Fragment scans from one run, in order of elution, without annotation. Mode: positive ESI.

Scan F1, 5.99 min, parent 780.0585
184.0731 100
595.4662 3
596.4739 15
597.4923 4
720.4431 4
720.4719 10
721.4645 4
729.5876 4
752.5535 6
778.5306 5

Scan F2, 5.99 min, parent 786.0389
124.9999 6
184.0720 100
185.0775 34
186.0778 20
504.3531 5
708.4474 4
725.5589 11
751.2126 4
751.5821 5
752.5836 7
757.5741 4
766.5341 11
767.5126 4
767.5344 9
782.5652 4
783.0738 4
783.5719 12
786.0437 27

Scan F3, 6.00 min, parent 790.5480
184.0721 62
369.3525 33
404.3883 15
601.5060 3
604.5411 10
605.5399 10
607.4700 15
649.5205 33
731.4637 13
731.5103 3
732.5530 100
752.5770 7
753.5897 3
756.5547 4
757.5605 3
781.5581 3
782.5707 3
783.5720 3

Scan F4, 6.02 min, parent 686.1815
207.0314 4
223.0627 12
266.9987 6
281.0509 25
297.0829 11
341.0167 5
355.0697 70
371.1007 42
373.0804 4
429.0882 14
447.1031 3
669.1532 3
686.1813 100

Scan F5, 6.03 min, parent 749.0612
184.0718 7
185.0805 2
475.8056 1
528.5101 3
529.5250 2
546.5203 4
547.5220 2
639.3044 2
639.3342 2
709.4719 1
719.5244 8
727.5692 1
732.5829 4
740.5956 1
741.6099 1
744.5538 6
745.5568 4
749.0587 100

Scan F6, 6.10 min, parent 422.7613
86.0979 3
163.0166 4
295.1958 4
367.1947 100
419.2526 4
422.7605 37

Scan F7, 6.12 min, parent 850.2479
207.0329 1
221.0836 1
223.0633 3
266.9990 4
281.0520 8
297.0819 3
341.0178 10
355.0702 37
371.1013 26
415.0401 2
429.0887 13
445.1206 15
503.1081 5
519.1371 3
577.1268 2
806.5688 2
815.2113 14
850.2493 100

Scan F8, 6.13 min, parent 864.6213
184.0736 10
806.5678 100
864.6212 18

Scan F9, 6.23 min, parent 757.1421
184.0729 100
185.0765 6
502.3280 6
628.9236 3
754.5214 10

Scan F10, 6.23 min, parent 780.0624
146.9812 3
184.0734 57
185.0767 7
575.5043 9
597.4826 34
721.4786 48
758.5689 73
759.5731 100
760.5756 53

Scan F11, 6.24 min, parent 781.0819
125.0015 4
146.9820 14
184.0724 53
185.0762 5
465.2413 5
478.3317 4
575.5011 32
576.4991 5
576.5203 3
597.4854 81
598.4913 34
721.4743 100
722.4826 45
758.5705 29
759.5709 24
760.5774 33
761.5480 7
761.5800 12

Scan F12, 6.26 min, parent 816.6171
184.0728 14
758.5684 100
816.6147 27

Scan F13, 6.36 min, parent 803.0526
184.0718 14
220.1728 2
478.3354 7
502.3265 11
503.3312 3
504.3408 13
505.3534 3
526.3378 2
601.5141 2
649.5228 7
664.2568 3
782.5808 2
784.5789 11
785.5033 3
785.5846 2
790.5867 3
797.5248 2
803.0484 100

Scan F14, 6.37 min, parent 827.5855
125.0030 2
184.0722 45
185.0768 3
478.3458 2
504.3384 3
526.3314 2
571.4093 2
611.5492 3
628.5321 4
740.4974 3
740.5309 2
782.5544 4
784.5305 1
809.6541 11
810.5464 2
810.5613 4
820.5233 2
827.5851 100

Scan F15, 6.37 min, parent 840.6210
184.0726 12
655.5642 69
741.5319 2
782.5679 100

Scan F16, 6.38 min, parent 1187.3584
184.0728 8
747.4927 6
758.5652 9
759.5721 4
780.5541 7
781.5518 9
782.5694 8
783.5719 5
784.5834 76
785.5889 18
786.5886 4
806.5600 100
807.5667 20
808.5789 24
809.5919 8
830.5583 7
831.5648 9
1187.3585 91

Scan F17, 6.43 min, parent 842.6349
184.0731 12
784.5839 100
842.6343 22

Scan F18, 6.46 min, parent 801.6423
184.0727 22
185.0747 1
219.1728 7
463.3242 2
601.5148 1
623.5143 1
735.5131 1
747.4697 1
772.5854 1
783.6279 3
784.5200 1
784.5826 16
785.5863 2
794.5479 1
794.5742 1
796.5802 4
797.5854 1
801.6396 100

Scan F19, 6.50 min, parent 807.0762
125.0015 3
146.9820 6
184.0729 100
185.0759 4
601.5143 12
602.5225 3
623.5013 54
624.5059 14
747.4907 51
748.4982 19
748.5462 3
784.5854 12
785.5851 13
786.5919 10

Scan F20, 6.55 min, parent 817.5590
184.0726 95
185.0753 13
632.5685 13
734.5692 23
758.5710 9
759.5705 100
808.5788 3
809.5797 3

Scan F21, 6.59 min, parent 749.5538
184.0732 14
266.2820 3
279.2659 4
280.2700 3
364.2617 39
365.2632 30
385.2735 71
386.2756 100
509.2785 7
607.4960 3
608.5090 41
705.4702 3
731.5200 6
734.5678 18
742.5748 19
747.1662 3

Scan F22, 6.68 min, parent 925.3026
223.0633 11
266.9991 13
281.0501 27
282.0481 12
341.0170 30
342.0154 16
355.0681 100
356.0703 64
371.0995 93
372.1004 57
429.0860 57
430.0884 65
445.1195 44
446.1203 43
503.1017 10
504.1108 12
520.1327 12
890.2282 82

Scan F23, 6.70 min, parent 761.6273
86.0982 5
125.0002 11
184.0727 100
184.8562 4
184.9612 6
185.0750 40
496.3391 3
497.3424 4
578.5203 2
759.1567 17

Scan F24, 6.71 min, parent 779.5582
184.0713 1
478.2594 1
478.3321 8
504.3432 10
510.3119 1
523.3204 1
577.5021 1
577.5247 3
596.5359 2
637.5404 1
638.4332 1
651.4381 4
666.2819 1
720.5303 3
739.4597 1
760.5873 2
772.5097 1
779.5574 100

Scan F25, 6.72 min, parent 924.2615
281.0513 9
341.0112 3
341.0284 1
355.0728 22
371.1016 18
415.0453 1
429.0932 25
445.1134 20
445.1411 2
489.0559 1
503.1169 1
519.1354 5
519.1556 4
794.6035 5
794.6185 3
842.5998 2
889.2287 11
924.2599 100

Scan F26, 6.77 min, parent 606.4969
89.0613 5
133.0853 26
163.1490 6
177.1116 7
195.1215 5
239.1489 100
243.2126 15
261.2249 6
285.2464 7
309.2418 6
311.2579 89
335.2541 33
337.2718 11
339.2884 6
407.3373 7
421.3567 18
571.4703 92
589.4828 66

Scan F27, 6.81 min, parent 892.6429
184.0726 11
506.3581 3
526.3275 6
651.5229 2
652.5307 25
761.5912 3
792.5594 5
793.5569 29
794.6888 5
832.5228 2
832.5630 3
834.5989 100
892.6549 30

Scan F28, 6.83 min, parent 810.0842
124.9999 4
184.0727 100
524.3706 3
786.6002 3
787.6085 2
808.0069 7
808.5776 5
810.0864 2

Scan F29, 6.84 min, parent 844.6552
184.0726 13
786.6000 100

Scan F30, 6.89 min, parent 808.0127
184.0729 43
185.0771 5
603.5270 2
625.5181 10
749.5101 13
786.6008 81
787.6037 100
788.6061 45

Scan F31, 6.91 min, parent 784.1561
184.0730 100
185.0761 5
760.5770 4

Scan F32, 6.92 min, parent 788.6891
125.0000 7
184.0727 100
185.0757 56
186.0775 30
786.0872 11

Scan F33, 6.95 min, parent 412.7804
86.0970 2
163.0143 3
319.1940 100
323.2241 7
412.7764 38

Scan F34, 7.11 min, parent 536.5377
248.2428 1
252.2702 3
253.2760 3
254.2734 3
264.2690 15
265.2717 29
266.2745 13
270.2849 1
271.2838 1
282.2719 2
282.2868 3
283.2824 4
284.2838 4
506.5381 3
518.5208 12
534.8357 1
536.5315 100

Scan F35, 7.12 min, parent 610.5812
59.0640 15
163.1453 1
264.2699 2
283.2634 2
311.2584 2
312.2573 3
313.2645 2
337.2753 3
338.2794 4
339.2792 3
355.0620 3
534.5275 3
552.5238 1
573.4906 3
575.4929 22
593.4968 7
593.5250 2
610.5856 100

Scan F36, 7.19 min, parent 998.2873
207.0319 1
221.0839 1
223.0615 1
266.9985 2
281.0510 5
297.0752 1
341.0186 5
355.0689 17
371.1008 18
415.0455 1
429.0878 13
445.1209 12
503.1069 6
519.1373 2
725.1561 1
947.2375 1
963.2524 12
998.2879 100

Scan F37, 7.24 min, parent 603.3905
88.1148 100

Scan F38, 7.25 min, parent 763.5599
86.0979 2
125.0003 6
184.0729 100
185.0759 38
511.3579 2
761.1655 8

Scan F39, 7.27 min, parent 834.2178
184.0728 9
223.0635 3
266.9993 5
281.0522 6
297.0805 3
341.0174 6
355.0703 27
371.1016 31
429.0894 11
445.1209 13
447.1020 2
650.5837 8
651.5258 2
651.5890 11
774.5732 9
775.5109 3
775.5794 14
834.2183 100

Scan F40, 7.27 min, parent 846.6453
184.0734 17
788.6167 100
846.6435 69

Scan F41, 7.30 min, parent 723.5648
580.5374 25
581.5414 20
582.5438 99
723.5591 100

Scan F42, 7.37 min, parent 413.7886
86.0963 3
125.0003 3
162.9463 2
163.0130 4
321.2100 100
323.2227 12
349.2344 3
413.7844 46

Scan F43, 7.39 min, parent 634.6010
89.0602 1
133.0852 4
163.1463 1
177.1140 1
239.1490 18
243.2101 3
261.2199 5
263.2371 2
311.2566 13
313.2722 4
335.2580 10
337.2747 30
339.2898 34
363.2896 2
421.3463 2
599.5016 58
617.5140 35
634.5943 100

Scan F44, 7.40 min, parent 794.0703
184.0740 100
185.0798 12
478.3246 8
504.3445 27
506.3426 9
605.5499 15
610.6110 14
651.9144 15
653.5330 9
653.5558 10
665.9570 8
699.2805 22
734.5324 21
735.5225 51
735.5778 9
780.5547 20
788.6005 16
791.5195 9

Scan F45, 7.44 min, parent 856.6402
184.0732 11
796.6335 2
797.6339 1
798.6332 12
856.6425 100

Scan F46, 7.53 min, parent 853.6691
184.0719 4
185.0727 1
363.2902 1
670.6094 7
736.5613 1
754.5517 1
754.5791 4
766.5724 1
790.6623 1
793.5255 3
793.6370 1
794.4890 2
794.5266 3
794.5966 11
795.6172 8
808.6094 1
836.6420 1
853.6654 100

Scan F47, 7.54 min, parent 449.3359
59.0629 22
162.9449 10
222.0167 5
350.3423 9
410.3060 15
419.3103 100
419.8029 6
449.3319 53

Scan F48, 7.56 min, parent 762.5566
83.0864 1
100.1129 8
184.0734 12
495.2666 3
551.3292 4
607.3912 7
663.4535 17
760.1407 1
762.5627 100

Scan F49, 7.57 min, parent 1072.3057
221.0841 2
223.0629 1
266.9980 2
281.0511 7
297.0821 2
341.0179 6
355.0695 22
371.1010 25
415.0368 1
429.0885 17
445.1194 18
503.1055 9
519.1360 4
577.1240 3
799.1806 1
1021.2403 2
1037.2682 19
1072.3035 100

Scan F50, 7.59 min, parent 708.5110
439.2031 4
495.2665 14
551.3265 20
607.3899 32
663.4526 70
667.2336 4
708.5092 100

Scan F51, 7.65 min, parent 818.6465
184.0724 21
186.0748 3
633.5790 4
635.5417 3
731.5761 3
759.5302 10
759.6168 3
760.5808 100
762.5753 2
783.6475 2
800.6572 4
813.6895 4
814.6589 2
814.6937 2

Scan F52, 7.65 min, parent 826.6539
184.0735 40
185.0763 7
264.2690 13
616.6030 6
628.6010 30
630.6227 4
646.6118 35
664.6192 4
783.5302 2
808.6634 100

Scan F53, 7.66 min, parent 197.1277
84.0833 4
112.0525 8
113.0351 60
113.0684 4
114.9496 5
138.0860 6
141.0943 11
152.9301 13
155.0832 38
155.1176 3
155.9730 9
180.0826 29
197.1262 100

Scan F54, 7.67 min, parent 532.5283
55.0221 1
89.0068 1
89.0602 6
143.0154 16
151.0963 38
161.0256 5
319.2808 2
329.2112 20
333.2949 6
347.2328 3
347.3185 7
403.2243 4
515.3334 2
515.3687 2
515.4119 59
532.5276 100

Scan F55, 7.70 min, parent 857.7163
184.0712 21
758.5590 6
795.6509 4
799.6625 100
807.1700 2
813.6761 17
822.5928 2
827.6380 3
857.7170 26

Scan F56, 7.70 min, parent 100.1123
53.0429 4
55.0576 100
83.0874 76
100.1137 71

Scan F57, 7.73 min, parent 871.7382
184.0729 16
813.6826 100
871.7347 16

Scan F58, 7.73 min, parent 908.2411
207.0336 1
223.0642 1
266.9990 3
281.0499 6
297.0834 2
341.0173 8
355.0694 25
371.1013 21
415.0379 1
429.0876 11
445.1198 16
503.1091 2
519.1323 2
521.1154 1
849.6419 1
850.6692 1
908.2360 100

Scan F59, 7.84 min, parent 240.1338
84.0866 4
85.0414 23
102.0897 2
106.0403 2
111.0581 1
127.0869 56
139.0516 1
139.0870 3
139.1207 2
149.0242 8
155.1143 4
195.1244 1
198.0887 4
198.1175 10
223.1143 4
240.1356 100

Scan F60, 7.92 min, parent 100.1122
53.0419 4
55.0578 100
83.0877 75
100.1145 65

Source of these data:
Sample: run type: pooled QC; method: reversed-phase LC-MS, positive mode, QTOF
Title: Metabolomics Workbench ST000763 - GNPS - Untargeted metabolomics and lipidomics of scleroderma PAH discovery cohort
